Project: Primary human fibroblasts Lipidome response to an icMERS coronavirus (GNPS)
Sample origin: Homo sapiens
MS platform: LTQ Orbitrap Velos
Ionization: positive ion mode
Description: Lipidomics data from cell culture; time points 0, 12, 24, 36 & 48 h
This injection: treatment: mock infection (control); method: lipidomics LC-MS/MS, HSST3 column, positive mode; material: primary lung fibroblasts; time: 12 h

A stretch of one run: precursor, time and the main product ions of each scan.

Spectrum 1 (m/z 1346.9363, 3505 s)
mz 1143.9554 abund 1.00
mz 638.7274 abund 0.51
mz 627.5934 abund 0.38
mz 1328.9740 abund 0.33
mz 657.7601 abund 0.16
mz 1103.8126 abund 0.15
mz 766.0171 abund 0.15
mz 579.7148 abund 0.15
mz 1176.9580 abund 0.14
mz 1022.4601 abund 0.13
mz 1183.0419 abund 0.12
mz 388.0529 abund 0.12
mz 1204.8486 abund 0.12
mz 1142.9924 abund 0.11
mz 572.4716 abund 0.11
mz 982.3906 abund 0.09
mz 724.7112 abund 0.08
mz 808.2373 abund 0.07

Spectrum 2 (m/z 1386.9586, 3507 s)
mz 1021.5778 abund 1.00
mz 1185.0740 abund 0.87
mz 1309.2056 abund 0.80
mz 1096.2379 abund 0.61
mz 725.4802 abund 0.40
mz 310.2680 abund 0.39
mz 1269.1693 abund 0.31
mz 1369.1694 abund 0.30
mz 1182.9777 abund 0.26
mz 652.7770 abund 0.26
mz 1184.0780 abund 0.24
mz 297.3445 abund 0.14
mz 674.4047 abund 0.14
mz 1027.2330 abund 0.14
mz 1324.6702 abund 0.12

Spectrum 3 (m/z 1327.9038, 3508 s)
mz 664.5682 abund 1.00
mz 663.5629 abund 0.37
mz 665.6126 abund 0.36
mz 608.5325 abund 0.29
mz 607.3854 abund 0.22
mz 496.4298 abund 0.21
mz 552.4906 abund 0.18
mz 495.4466 abund 0.18
mz 609.5276 abund 0.13
mz 553.4181 abund 0.10
mz 497.3852 abund 0.06
mz 551.4977 abund 0.06
mz 440.2695 abund 0.05
mz 439.5002 abund 0.04
mz 666.3127 abund 0.03
mz 662.6642 abund 0.03
mz 761.7091 abund 0.03
mz 1310.0164 abund 0.02

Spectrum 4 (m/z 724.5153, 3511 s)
mz 681.6406 abund 1.00
mz 665.6162 abund 0.83
mz 664.6366 abund 0.40
mz 364.3367 abund 0.22
mz 600.7725 abund 0.13
mz 706.8282 abund 0.09
mz 599.7346 abund 0.09
mz 386.4170 abund 0.09
mz 184.1001 abund 0.07
mz 361.3224 abund 0.07
mz 663.7328 abund 0.06
mz 583.7385 abund 0.06
mz 609.5734 abund 0.05
mz 705.8418 abund 0.05
mz 164.0231 abund 0.04
mz 680.6697 abund 0.03
mz 441.4138 abund 0.03
mz 667.0581 abund 0.03

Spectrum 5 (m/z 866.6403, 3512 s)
mz 184.1028 abund 1.00
mz 681.7258 abund 0.89
mz 611.6829 abund 0.64
mz 204.1332 abund 0.39
mz 848.8539 abund 0.36
mz 806.7444 abund 0.25
mz 849.8073 abund 0.18
mz 781.8003 abund 0.17
mz 185.0699 abund 0.15
mz 807.7043 abund 0.13
mz 584.4406 abund 0.12
mz 262.1780 abund 0.09
mz 803.6042 abund 0.08
mz 186.1290 abund 0.08
mz 478.5178 abund 0.07
mz 834.8776 abund 0.07
mz 779.8955 abund 0.07
mz 659.9012 abund 0.06

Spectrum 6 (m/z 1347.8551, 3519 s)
mz 686.4350 abund 1.00
mz 685.4312 abund 0.81
mz 607.3760 abund 0.11
mz 551.2998 abund 0.11
mz 1158.4167 abund 0.09
mz 184.0725 abund 0.08
mz 96.0707 abund 0.07
mz 166.9611 abund 0.07
mz 740.0970 abund 0.07
mz 361.7423 abund 0.07
mz 330.3549 abund 0.07
mz 700.9409 abund 0.07
mz 247.7684 abund 0.07
mz 386.3917 abund 0.06
mz 1129.3062 abund 0.06
mz 271.1586 abund 0.06
mz 1039.7124 abund 0.06
mz 1222.7583 abund 0.06

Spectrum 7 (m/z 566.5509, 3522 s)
mz 548.6492 abund 1.00
mz 549.6610 abund 0.18
mz 310.3616 abund 0.06

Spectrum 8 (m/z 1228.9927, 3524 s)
mz 1211.3339 abund 1.00
mz 807.8164 abund 0.45
mz 1157.0741 abund 0.28
mz 1117.9927 abund 0.28
mz 918.4047 abund 0.27
mz 689.4487 abund 0.26
mz 944.7772 abund 0.22
mz 1175.0804 abund 0.22
mz 1193.0547 abund 0.21
mz 1185.4230 abund 0.20
mz 509.1234 abund 0.20
mz 929.4561 abund 0.20
mz 881.6549 abund 0.18
mz 603.3624 abund 0.17
mz 877.2173 abund 0.17
mz 1141.0612 abund 0.17
mz 1182.9917 abund 0.15
mz 590.6475 abund 0.14

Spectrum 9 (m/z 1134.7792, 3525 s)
mz 1117.1597 abund 1.00
mz 973.0436 abund 0.77
mz 1075.4058 abund 0.43
mz 687.9340 abund 0.41
mz 968.0536 abund 0.38
mz 508.3902 abund 0.33
mz 809.0286 abund 0.29
mz 1090.0461 abund 0.28
mz 976.8491 abund 0.27
mz 1090.9884 abund 0.25
mz 1072.6392 abund 0.24
mz 1087.0388 abund 0.24
mz 974.1008 abund 0.24
mz 472.2611 abund 0.23
mz 784.9055 abund 0.22
mz 960.4441 abund 0.21
mz 1002.8439 abund 0.19
mz 841.0549 abund 0.18

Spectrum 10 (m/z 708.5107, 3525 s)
mz 551.3268 abund 1.00
mz 495.2640 abund 0.69
mz 607.3891 abund 0.60
mz 663.4514 abund 0.13
mz 184.0727 abund 0.06
mz 439.2019 abund 0.05

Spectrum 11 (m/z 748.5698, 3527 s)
mz 607.6888 abund 1.00
mz 184.0698 abund 0.37
mz 606.7158 abund 0.13
mz 605.7032 abund 0.09
mz 185.0609 abund 0.07
mz 624.7156 abund 0.03

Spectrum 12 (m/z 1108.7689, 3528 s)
mz 1091.0437 abund 1.00
mz 498.4560 abund 0.62
mz 895.0607 abund 0.55
mz 325.3956 abund 0.55
mz 311.3783 abund 0.53
mz 1066.2072 abund 0.52
mz 601.8267 abund 0.49
mz 499.5667 abund 0.45
mz 870.2428 abund 0.42
mz 1075.0721 abund 0.40
mz 892.6432 abund 0.39
mz 285.1526 abund 0.38
mz 1019.9832 abund 0.37
mz 1092.0576 abund 0.34
mz 1048.7925 abund 0.32
mz 623.5281 abund 0.31
mz 283.2567 abund 0.31
mz 972.6117 abund 0.28
